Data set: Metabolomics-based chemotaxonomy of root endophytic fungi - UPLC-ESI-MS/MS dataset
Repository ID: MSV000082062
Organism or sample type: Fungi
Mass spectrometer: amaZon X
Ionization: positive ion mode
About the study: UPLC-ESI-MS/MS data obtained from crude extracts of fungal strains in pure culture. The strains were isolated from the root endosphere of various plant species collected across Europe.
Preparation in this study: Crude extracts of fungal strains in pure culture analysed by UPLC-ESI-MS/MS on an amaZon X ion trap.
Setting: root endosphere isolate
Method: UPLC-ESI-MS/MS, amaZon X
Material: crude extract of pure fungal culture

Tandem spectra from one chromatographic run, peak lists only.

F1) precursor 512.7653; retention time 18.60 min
strong (>30%): 505.0327 504.5079 495.4845 494.9552 493.9247 493.3637 492.1062 491.7808 490.8846 486.8033 486.0498 455.2481 437.1927 435.1924

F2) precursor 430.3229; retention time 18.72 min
strong (>30%): 384.0917 331.9576 310.1479
medium (5-30%): 406.9557 404.7022 403.9485 403.1189 402.7700 402.1407 385.9255 385.2118 371.9724 366.1188 311.1657

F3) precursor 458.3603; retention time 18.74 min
strong (>30%): 412.1613 338.1722
medium (5-30%): 435.9169 431.8083 431.4477 431.1317 430.1643 427.7278 413.2189 386.2070 359.8603 339.1697 336.2039 269.1249

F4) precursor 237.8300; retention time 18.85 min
strong (>30%): 235.9456 217.9614 206.0754
medium (5-30%): 220.1006 218.9967 213.8718 207.9323 207.1499 173.8655 118.0585
weak (<5%): 197.1197 195.8965 191.0361 175.0111

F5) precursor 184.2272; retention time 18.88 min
strong (>30%): 142.0854 128.0607
medium (5-30%): 159.9546 125.0593 124.0602
weak (<5%): 165.9781 162.1731 153.0499

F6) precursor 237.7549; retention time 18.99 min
strong (>30%): 235.9054 206.0588
medium (5-30%): 218.9454 217.8887 216.8700 213.8354 208.0264 192.0326 177.0575 118.0444
weak (<5%): 234.9504 215.9361 162.0220 137.1782

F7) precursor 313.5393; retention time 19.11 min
strong (>30%): 257.1917 254.9283 239.1387 137.1756 123.1649 109.1205
medium (5-30%): 258.2928 258.1324 254.1319 251.1471 240.2430 214.9594 151.1626 125.1404

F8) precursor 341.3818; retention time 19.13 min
strong (>30%): 285.1923 111.1446 109.1203
medium (5-30%): 281.0843 267.2964 267.1240 265.2151 229.1687 201.1068 165.1751 145.0337 135.1474 125.1143 123.0246

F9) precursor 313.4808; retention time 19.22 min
strong (>30%): 257.2123 239.1656 123.1039 111.1373 109.1443
medium (5-30%): 308.7093 301.3030 296.3557 258.2722 187.1922 150.8985 145.0864 136.9939 125.0491

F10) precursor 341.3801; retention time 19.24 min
strong (>30%): 286.2324 285.1743 159.2085 123.0847 109.1048
medium (5-30%): 331.7408 321.8785 265.1783 222.9282 215.2719 201.2160 177.1393 162.0845 102.9280
